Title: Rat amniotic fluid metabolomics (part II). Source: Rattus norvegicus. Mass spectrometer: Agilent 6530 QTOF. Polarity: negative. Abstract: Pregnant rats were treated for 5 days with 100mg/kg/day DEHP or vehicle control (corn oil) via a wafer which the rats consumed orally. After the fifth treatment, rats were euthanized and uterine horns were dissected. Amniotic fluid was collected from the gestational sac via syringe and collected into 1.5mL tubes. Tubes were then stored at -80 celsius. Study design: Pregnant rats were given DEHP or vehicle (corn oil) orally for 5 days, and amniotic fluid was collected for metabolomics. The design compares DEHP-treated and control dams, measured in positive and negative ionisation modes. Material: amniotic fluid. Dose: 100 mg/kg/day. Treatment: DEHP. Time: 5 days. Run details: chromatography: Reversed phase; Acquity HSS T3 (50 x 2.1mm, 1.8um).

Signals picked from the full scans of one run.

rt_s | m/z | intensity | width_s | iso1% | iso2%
28 | 160.842 | 1.4e4 | 3 | - | -
28 | 162.839 | 1.2e4 | 3 | - | -
29 | 148.949 | 1.1e4 | 3 | 17 | 46
29 | 322.940 | 8.1e3 | 3 | 37 | 38
29 | 158.978 | 1.1e5 | 4 | 16 | 15
29 | 272.959 | 7.1e4 | 3 | 29 | 33
29 | 386.939 | 1.9e4 | 3 | - | -
29 | 262.930 | 1.6e4 | 3 | 29 | 57
29 | 388.938 | 9.3e3 | 3 | - | -
29 | 114.989 | 9.1e3 | 4 | 16 | 17
29 | 340.946 | 8.6e3 | 3 | 32 | 35
29 | 387.940 | 8.0e3 | 3 | - | -
30 | 226.966 | 5.9e4 | 3 | 17 | 15
30 | 327.066 | 2.9e4 | 4 | 24 | 16
30 | 259.078 | 2.0e4 | 2 | 24 | 17
30 | 408.934 | 1.0e4 | 2 | - | -
30 | 476.921 | 6.9e3 | 2 | 32 | -
30 | 544.910 | 5.2e3 | 2 | - | -
31 | 362.941 | 5.0e4 | 3 | 20 | 18
31 | 294.953 | 3.3e4 | 3 | 20 | -
31 | 463.042 | 2.1e4 | 3 | 23 | 18
31 | 395.054 | 1.8e4 | 3 | 23 | 16
31 | 430.929 | 1.7e4 | 3 | - | -
31 | 498.916 | 1.4e4 | 3 | 19 | -
31 | 667.004 | 1.1e4 | 2 | - | -
31 | 531.029 | 1.1e4 | 2 | - | -
31 | 599.017 | 1.1e4 | 2 | - | -
31 | 588.899 | 7.1e4 | 3 | 11 | 5
31 | 485.037 | 3.5e4 | 3 | 13 | -
31 | 621.012 | 3.3e4 | 3 | - | -
31 | 689.000 | 3.3e4 | 3 | - | -
31 | 553.025 | 3.2e4 | 3 | - | -
31 | 756.988 | 2.3e4 | 3 | - | -
31 | 824.975 | 1.7e4 | 2 | - | -
31 | 566.905 | 1.5e4 | 2 | - | -
31 | 634.892 | 1.1e4 | 2 | - | -
31 | 702.881 | 7.5e3 | 2 | - | -
31 | 721.111 | 6.1e3 | 2 | - | -
31 | 653.123 | 5.9e3 | 2 | - | -
32 | 112.986 | 3.5e5 | 3 | 2 | -
32 | 248.961 | 1.9e5 | 3 | 5 | 2
32 | 316.948 | 1.6e5 | 3 | 6 | 2
32 | 384.936 | 1.0e5 | 3 | 7 | -
32 | 452.924 | 9.4e4 | 3 | 8 | -
32 | 520.912 | 8.4e4 | 3 | 8 | 4
32 | 180.973 | 6.6e4 | 3 | 3 | -
32 | 349.061 | 4.6e4 | 3 | 11 | -
32 | 656.888 | 4.5e4 | 2 | - | -
32 | 417.049 | 4.1e4 | 3 | 12 | -
32 | 724.876 | 3.4e4 | 2 | - | -
32 | 536.886 | 8.8e3 | 2 | - | -
32 | 400.910 | 5.8e3 | 2 | - | -
32 | 281.073 | 4.1e4 | 3 | 11 | -
32 | 186.929 | 1.9e4 | 2 | - | -
32 | 646.857 | 8.4e3 | 2 | - | -
32 | 199.070 | 7.7e3 | 3 | - | -
33 | 213.086 | 1.2e5 | 3 | 8 | -
33 | 102.957 | 7.8e4 | 2 | - | -
33 | 238.931 | 5.4e4 | 2 | - | -
33 | 306.919 | 4.7e4 | 2 | - | -
33 | 296.890 | 3.2e4 | 2 | - | -
33 | 374.906 | 2.5e4 | 2 | - | -
33 | 104.954 | 2.4e4 | 3 | - | -
33 | 298.887 | 2.0e4 | 2 | - | -
33 | 442.894 | 2.0e4 | 2 | - | -
33 | 364.878 | 1.7e4 | 2 | - | -
33 | 308.917 | 1.5e4 | 4 | - | -
33 | 170.944 | 1.5e4 | 2 | - | -
33 | 427.166 | 1.2e4 | 4 | 30 | 20
33 | 366.874 | 1.1e4 | 2 | - | -
33 | 381.173 | 1.1e4 | 3 | - | -
33 | 434.864 | 9.6e3 | 3 | - | -
33 | 203.056 | 8.6e3 | 3 | - | -
33 | 449.161 | 8.1e3 | 3 | - | -
33 | 407.018 | 7.5e3 | 3 | - | -
33 | 339.032 | 7.5e3 | 3 | - | -
33 | 495.153 | 7.4e3 | 4 | 29 | -
33 | 172.941 | 5.8e3 | 2 | - | -
33 | 517.149 | 5.7e3 | 3 | - | -
33 | 92.928 | 5.2e4 | 3 | - | -
33 | 94.925 | 3.5e4 | 3 | - | -
33 | 313.186 | 3.1e4 | 2 | 14 | -
33 | 286.861 | 2.9e4 | 3 | - | -
33 | 288.858 | 2.7e4 | 3 | - | -
33 | 228.903 | 2.1e4 | 2 | - | -
33 | 218.874 | 1.6e4 | 3 | - | -
33 | 230.899 | 1.4e4 | 2 | - | -
33 | 220.871 | 1.3e4 | 3 | - | -
33 | 346.817 | 1.2e4 | 3 | - | -
33 | 344.821 | 8.5e3 | 3 | - | -
33 | 472.764 | 7.0e3 | 3 | - | -
33 | 414.805 | 6.9e3 | 2 | - | -
33 | 160.915 | 6.8e3 | 3 | - | -
33 | 588.679 | 5.8e3 | 3 | - | -
33 | 590.678 | 5.7e3 | 3 | - | -
33 | 348.814 | 5.6e3 | 3 | - | -
33 | 530.721 | 5.5e3 | 3 | - | -
33 | 412.807 | 5.5e3 | 2 | - | -
33 | 222.868 | 5.2e3 | 3 | - | -
34 | 145.098 | 4.8e4 | 3 | 8 | -
34 | 278.829 | 3.1e4 | 3 | - | -
34 | 268.801 | 2.4e4 | 3 | - | -
34 | 276.833 | 2.3e4 | 3 | - | -
34 | 270.798 | 1.4e4 | 3 | - | -
34 | 280.827 | 1.4e4 | 3 | - | -
34 | 266.804 | 1.3e4 | 3 | - | -
34 | 150.886 | 1.1e4 | 3 | - | -
34 | 152.883 | 1.0e4 | 3 | - | -
34 | 210.842 | 9.0e3 | 3 | - | -
34 | 336.788 | 8.5e3 | 3 | - | -
34 | 462.735 | 6.2e3 | 3 | - | -
34 | 208.845 | 6.0e3 | 3 | - | -
34 | 172.022 | 5.8e3 | 3 | - | -
34 | 404.776 | 5.8e3 | 3 | - | -
34 | 326.760 | 5.8e3 | 2 | - | -
34 | 222.050 | 5.6e3 | 4 | - | -
34 | 338.786 | 5.4e3 | 3 | - | -
34 | 154.062 | 2.0e4 | 3 | 8 | -
34 | 124.007 | 7.3e3 | 2 | - | -
37 | 371.978 | 5.7e3 | 2 | - | -
39 | 201.037 | 5.4e4 | 3 | 8 | -
39 | 199.806 | 2.9e4 | 3 | - | -
39 | 257.064 | 1.5e4 | 3 | - | -
39 | 347.077 | 1.4e4 | 3 | - | -
39 | 539.142 | 1.0e4 | 3 | 24 | 41
39 | 293.057 | 8.5e3 | 3 | - | -
39 | 425.085 | 5.3e3 | 3 | - | -
39 | 199.039 | 1.6e5 | 3 | - | -
39 | 119.036 | 3.9e4 | 3 | 5 | -
39 | 146.047 | 3.7e4 | 3 | - | -
39 | 155.011 | 3.4e4 | 3 | - | -
39 | 167.022 | 2.0e4 | 3 | - | -
39 | 269.058 | 1.9e4 | 3 | - | -
39 | 254.984 | 1.5e4 | 2 | - | -
39 | 209.072 | 1.4e4 | 3 | - | -
39 | 173.096 | 1.4e4 | 3 | - | -
39 | 229.050 | 8.2e3 | 3 | - | -
39 | 115.005 | 7.5e3 | 3 | - | -
39 | 131.048 | 7.4e3 | 3 | - | -
39 | 243.064 | 7.2e3 | 3 | - | -
39 | 271.054 | 6.8e3 | 3 | - | -
39 | 207.052 | 6.7e3 | 3 | - | -
39 | 349.075 | 5.3e3 | 2 | - | -
40 | 272.797 | 5.3e3 | 3 | - | -
40 | 112.042 | 6.9e4 | 2 | - | -
40 | 190.019 | 5.1e4 | 4 | - | -
40 | 105.021 | 4.0e4 | 2 | - | -
40 | 247.979 | 1.2e4 | 2 | - | -
40 | 328.759 | 7.8e3 | 4 | - | -
40 | 163.060 | 6.2e3 | 3 | - | -
40 | 202.927 | 5.9e3 | 4 | - | -
41 | 145.015 | 8.1e4 | 4 | - | -
41 | 101.026 | 1.5e4 | 4 | - | -
41 | 269.963 | 6.0e3 | 4 | - | -
42 | 197.808 | 8.9e4 | 6 | - | -
42 | 195.811 | 7.3e4 | 6 | - | -
43 | 191.019 | 9.2e5 | 4 | - | -
43 | 405.029 | 9.2e4 | 3 | 13 | 4
43 | 248.978 | 8.4e4 | 4 | 7 | -
43 | 427.011 | 5.3e4 | 3 | - | -
43 | 328.919 | 2.2e4 | 4 | - | -
43 | 272.957 | 1.5e4 | 4 | - | -
43 | 306.936 | 9.6e3 | 4 | - | -
43 | 386.878 | 9.4e3 | 5 | - | -
43 | 388.875 | 8.5e3 | 4 | - | -
43 | 308.933 | 6.4e3 | 4 | - | -
44 | 260.023 | 1.1e4 | 5 | - | -
44 | 195.050 | 7.0e3 | 15 | - | -
44 | 268.800 | 6.8e3 | 4 | - | -
44 | 256.058 | 6.5e3 | 5 | 14 | 38
45 | 215.032 | 6.9e4 | 6 | 9 | 35
45 | 147.028 | 7.4e3 | 3 | - | -
45 | 148.043 | 1.3e4 | 4 | - | -
45 | 129.019 | 7.2e3 | 4 | - | -
46 | 149.043 | 5.7e3 | 6 | - | -
46 | 133.014 | 2.1e4 | 6 | - | -
46 | 213.888 | 6.2e3 | 2 | - | -
46 | 204.941 | 6.1e3 | 3 | - | -
47 | 258.997 | 1.3e4 | 4 | - | -
47 | 166.014 | 1.2e4 | 7 | - | -
47 | 146.983 | 6.3e4 | 4 | 4 | 33
47 | 281.037 | 5.2e3 | 6 | - | -
48 | 269.087 | 2.4e4 | 4 | 12 | 4
48 | 313.051 | 1.3e4 | 3 | 12 | -
48 | 89.025 | 7.8e5 | 4 | 3 | 1
48 | 187.042 | 1.3e5 | 4 | 8 | 2
48 | 201.038 | 1.3e5 | 4 | 6 | -
48 | 179.056 | 5.3e4 | 4 | 8 | -
48 | 125.001 | 3.1e4 | 4 | - | -
48 | 126.998 | 1.0e4 | 4 | - | -
48 | 307.035 | 5.3e3 | 4 | - | -
49 | 186.043 | 3.4e4 | 4 | - | -
49 | 308.098 | 2.3e4 | 6 | 14 | -
49 | 352.062 | 7.4e3 | 4 | - | -
49 | 298.007 | 7.2e3 | 5 | - | -
49 | 144.030 | 6.5e3 | 6 | - | -
49 | 240.049 | 4.7e4 | 4 | 11 | 3
49 | 173.009 | 2.2e4 | 6 | - | -
49 | 155.009 | 7.9e3 | 6 | 10 | -
49 | 342.045 | 5.1e3 | 7 | - | -
50 | 128.035 | 8.2e5 | 4 | 6 | 1
50 | 279.058 | 5.7e4 | 2 | 12 | -
50 | 185.994 | 3.9e4 | 4 | - | -
50 | 218.066 | 1.7e4 | 3 | 11 | -
50 | 337.019 | 1.5e4 | 3 | 11 | 33
50 | 430.085 | 8.7e3 | 3 | - | -
50 | 391.071 | 6.0e3 | 3 | - | -
50 | 394.978 | 5.4e3 | 4 | - | -
50 | 488.044 | 5.2e3 | 3 | - | -
50 | 257.078 | 6.1e4 | 3 | 12 | -
50 | 164.012 | 2.0e4 | 4 | - | -
50 | 187.991 | 1.3e4 | 5 | 7 | -
50 | 146.046 | 9.7e3 | 6 | - | -
51 | 372.104 | 2.2e4 | 6 | 16 | -
51 | 112.986 | 1.8e4 | 6 | - | -
51 | 190.018 | 8.7e3 | 4 | - | -
51 | 131.044 | 7.5e3 | 5 | - | -
52 | 112.040 | 1.3e4 | 5 | - | -
52 | 116.071 | 1.2e4 | 5 | 7 | -
53 | 145.014 | 1.7e4 | 6 | - | -
53 | 216.039 | 5.9e3 | 5 | - | -
54 | 243.061 | 1.6e4 | 5 | 16 | -
54 | 281.043 | 1.4e4 | 5 | 14 | 19
54 | 180.066 | 2.3e4 | 5 | 11 | 3
54 | 148.043 | 2.2e4 | 6 | - | -
54 | 157.011 | 1.3e4 | 6 | 5 | -
55 | 346.055 | 1.2e4 | 5 | 16 | -
56 | 189.040 | 1.3e5 | 3 | 9 | -
56 | 262.059 | 5.8e3 | 5 | - | -
56 | 115.004 | 2.9e4 | 2 | - | -
58 | 88.989 | 4.9e5 | 3 | - | -
58 | 214.990 | 2.2e4 | 2 | - | -
58 | 148.002 | 1.8e4 | 2 | - | -
58 | 180.024 | 1.8e4 | 2 | - | -
58 | 148.940 | 9.4e3 | 2 | - | -
58 | 278.997 | 4.5e4 | 2 | - | -
58 | 134.990 | 1.4e4 | 2 | - | -
58 | 280.995 | 1.4e4 | 2 | - | -
58 | 150.985 | 1.1e4 | 2 | - | -
58 | 195.006 | 5.5e3 | 2 | - | -
59 | 156.972 | 7.6e3 | 2 | - | -
60 | 303.034 | 2.0e4 | 5 | 12 | -
61 | 191.020 | 4.9e5 | 3 | 7 | 2
61 | 248.978 | 1.6e4 | 4 | - | -
61 | 111.009 | 1.3e4 | 4 | - | -
61 | 157.011 | 9.1e3 | 16 | - | -
61 | 427.011 | 8.0e3 | 4 | 15 | -
61 | 405.029 | 2.3e4 | 3 | 15 | 5
61 | 310.969 | 1.6e4 | 4 | 9 | -
61 | 288.987 | 7.0e3 | 5 | - | -
61 | 270.961 | 6.9e3 | 5 | 11 | 39
62 | 332.951 | 5.7e3 | 5 | - | -
63 | 173.009 | 1.3e4 | 6 | - | -
63 | 129.019 | 1.2e4 | 4 | - | -
63 | 331.028 | 6.4e3 | 4 | - | -
64 | 117.019 | 1.1e5 | 4 | 4 | -
64 | 174.977 | 8.5e3 | 4 | - | -
64 | 236.968 | 7.2e3 | 4 | - | -
64 | 229.032 | 6.5e3 | 5 | - | -
64 | 73.030 | 7.8e3 | 4 | - | -
65 | 135.030 | 1.0e4 | 9 | 8 | 5
67 | 215.032 | 8.3e3 | 16 | - | -
67 | 238.032 | 6.8e3 | 6 | - | -
68 | 279.039 | 3.8e4 | 7 | - | -
71 | 128.035 | 2.4e5 | 4 | 6 | -
71 | 185.994 | 1.4e4 | 5 | 9 | 32
71 | 247.984 | 1.4e4 | 5 | - | -
71 | 257.077 | 1.3e4 | 3 | 14 | -
71 | 196.022 | 1.0e4 | 5 | - | -
71 | 240.045 | 7.2e3 | 5 | 16 | -
71 | 372.105 | 2.9e4 | 5 | 18 | -
71 | 331.092 | 6.7e3 | 5 | 19 | -
73 | 130.050 | 2.0e4 | 5 | 9 | -
73 | 115.003 | 6.2e3 | 4 | - | -
75 | 151.026 | 2.2e4 | 7 | 7 | -
75 | 160.061 | 8.6e3 | 4 | - | -
75 | 292.079 | 5.3e3 | 21 | - | -
76 | 204.087 | 1.3e4 | 4 | - | -
77 | 248.053 | 1.7e4 | 13 | - | -
77 | 180.066 | 2.2e5 | 5 | 10 | 1
77 | 383.122 | 5.2e4 | 4 | 19 | 4
77 | 300.015 | 1.3e4 | 8 | 12 | -
77 | 361.129 | 1.2e4 | 4 | - | -
77 | 216.043 | 1.1e4 | 6 | - | -
77 | 441.081 | 7.0e3 | 6 | 23 | 36
77 | 586.178 | 5.7e3 | 4 | 27 | -
78 | 117.019 | 9.4e4 | 4 | 4 | -
78 | 424.136 | 5.1e4 | 4 | 23 | 5
78 | 238.025 | 2.0e4 | 7 | 13 | 34
78 | 73.030 | 5.7e3 | 4 | - | -
78 | 320.074 | 5.7e3 | 4 | - | -
79 | 279.039 | 1.4e5 | 9 | 10 | 32
80 | 161.045 | 1.8e4 | 4 | 7 | -
80 | 96.960 | 6.6e3 | 33 | - | -
80 | 289.067 | 1.6e4 | 6 | 19 | -
81 | 189.040 | 3.7e4 | 5 | - | -
81 | 243.062 | 2.5e4 | 8 | 11 | -
81 | 333.095 | 1.1e4 | 4 | 18 | -
81 | 147.065 | 1.1e4 | 6 | - | -
81 | 260.028 | 9.0e3 | 3 | 10 | -
82 | 160.998 | 6.7e3 | 6 | - | -
83 | 171.027 | 1.1e4 | 17 | - | -
83 | 222.988 | 5.4e3 | 6 | - | -
86 | 160.841 | 7.0e3 | 16 | - | -
86 | 215.036 | 2.2e4 | 12 | 8 | 35
86 | 188.002 | 6.2e3 | 8 | - | -
86 | 162.838 | 5.9e3 | 14 | - | -
87 | 234.098 | 6.4e3 | 4 | - | -
88 | 130.087 | 2.2e5 | 10 | 7 | -
88 | 283.162 | 8.2e3 | 10 | - | -
88 | 188.045 | 7.7e3 | 12 | - | -
88 | 255.960 | 6.9e3 | 11 | - | -
88 | 226.074 | 6.4e3 | 11 | - | -
89 | 253.092 | 9.7e3 | 7 | 10 | -
89 | 103.040 | 1.2e4 | 10 | 7 | -
89 | 179.055 | 7.7e3 | 13 | - | -
90 | 303.051 | 5.6e3 | 8 | - | -
90 | 310.149 | 5.4e3 | 12 | - | -
92 | 227.068 | 5.8e3 | 12 | 22 | -
93 | 198.074 | 2.7e4 | 12 | 10 | -
93 | 462.240 | 1.5e4 | 10 | 24 | 6
93 | 351.078 | 5.5e3 | 10 | - | -
93 | 547.329 | 3.5e4 | 9 | 28 | 6
93 | 576.282 | 2.0e4 | 10 | 33 | 8
93 | 204.087 | 1.7e4 | 4 | - | -
93 | 491.193 | 8.2e3 | 10 | 29 | -
93 | 260.045 | 6.0e3 | 13 | - | -
94 | 358.161 | 6.6e3 | 11 | - | -
94 | 147.065 | 1.4e4 | 5 | - | -
94 | 273.072 | 1.1e4 | 12 | 13 | -
94 | 144.066 | 7.0e3 | 6 | - | -
94 | 389.186 | 5.4e3 | 11 | 20 | -
95 | 263.044 | 2.8e4 | 19 | 14 | 37
99 | 129.060 | 5.7e4 | 10 | - | -
101 | 164.945 | 6.8e3 | 15 | - | -
103 | 356.121 | 7.0e3 | 7 | - | -
105 | 370.137 | 1.1e4 | 4 | 20 | 5
105 | 302.066 | 3.6e4 | 7 | - | -
105 | 145.051 | 1.2e4 | 6 | 8 | -
105 | 304.063 | 1.2e4 | 8 | - | -
105 | 312.095 | 9.4e3 | 7 | 18 | -
105 | 131.035 | 7.0e3 | 5 | 6 | -
106 | 303.065 | 6.6e3 | 6 | - | -
107 | 427.141 | 1.8e4 | 3 | - | -
108 | 267.073 | 2.4e4 | 5 | 14 | -
109 | 285.916 | 6.2e3 | 7 | 18 | 63
109 | 410.991 | 6.1e3 | 6 | 23 | 50
110 | 160.044 | 1.4e5 | 7 | 9 | 5
110 | 343.077 | 1.2e4 | 5 | 17 | 11
110 | 279.991 | 1.0e4 | 7 | - | -
110 | 218.002 | 1.2e4 | 7 | - | -
110 | 321.095 | 6.6e3 | 5 | 24 | 11
110 | 196.020 | 6.3e3 | 6 | - | -
111 | 228.031 | 1.9e4 | 7 | 11 | 6
118 | 215.033 | 5.8e3 | 32 | 11 | -
123 | 131.035 | 5.9e3 | 4 | 10 | -
124 | 145.051 | 8.9e3 | 4 | 10 | -
126 | 245.114 | 7.2e3 | 7 | 16 | -
129 | 190.050 | 5.8e3 | 9 | - | -
130 | 115.040 | 8.5e4 | 15 | - | -
130 | 207.077 | 1.3e4 | 9 | 12 | -
130 | 373.125 | 6.0e3 | 5 | 24 | -
131 | 293.054 | 7.5e3 | 7 | 11 | 32
132 | 116.045 | 5.8e3 | 13 | - | -
133 | 183.027 | 7.9e3 | 16 | - | -
135 | 365.135 | 1.0e4 | 8 | 20 | 5
139 | 174.956 | 1.2e4 | 34 | 5 | -
142 | 309.109 | 6.3e3 | 7 | - | -
145 | 188.092 | 7.1e3 | 4 | - | -
145 | 419.047 | 5.7e3 | 9 | - | -
145 | 131.035 | 5.2e3 | 7 | - | -
146 | 565.196 | 9.4e3 | 8 | 26 | -
146 | 284.015 | 5.7e3 | 10 | - | -
147 | 233.062 | 7.3e3 | 10 | - | -
147 | 445.120 | 6.0e3 | 9 | - | -
147 | 245.114 | 8.7e3 | 4 | - | -
147 | 583.118 | 6.4e3 | 8 | 35 | 45
147 | 191.015 | 5.1e3 | 6 | - | -
148 | 188.986 | 1.2e5 | 7 | 8 | 5
148 | 351.133 | 4.2e4 | 8 | 21 | 4
148 | 329.150 | 7.8e3 | 6 | 24 | -
148 | 538.193 | 5.9e3 | 8 | 29 | -
148 | 164.072 | 7.8e5 | 7 | 10 | 1
148 | 683.267 | 9.5e4 | 7 | 39 | 10
148 | 712.221 | 6.3e4 | 7 | 43 | 11
148 | 232.059 | 5.8e4 | 9 | - | -
148 | 564.193 | 3.0e4 | 8 | - | -
148 | 413.103 | 1.5e4 | 8 | 24 | -
148 | 222.030 | 1.4e4 | 10 | 13 | -
148 | 260.059 | 1.2e4 | 9 | 18 | -
148 | 419.118 | 1.1e4 | 8 | 23 | 6
148 | 147.044 | 7.7e3 | 8 | 15 | -
148 | 532.177 | 7.4e3 | 7 | 31 | -
148 | 593.146 | 6.9e3 | 8 | - | -
148 | 583.116 | 6.9e3 | 7 | 33 | 42
148 | 547.141 | 5.9e3 | 7 | - | -
148 | 300.045 | 5.4e3 | 11 | - | -
150 | 294.030 | 9.1e3 | 11 | - | -
150 | 117.056 | 7.4e3 | 5 | 12 | -
164 | 277.060 | 2.8e4 | 9 | 13 | 32
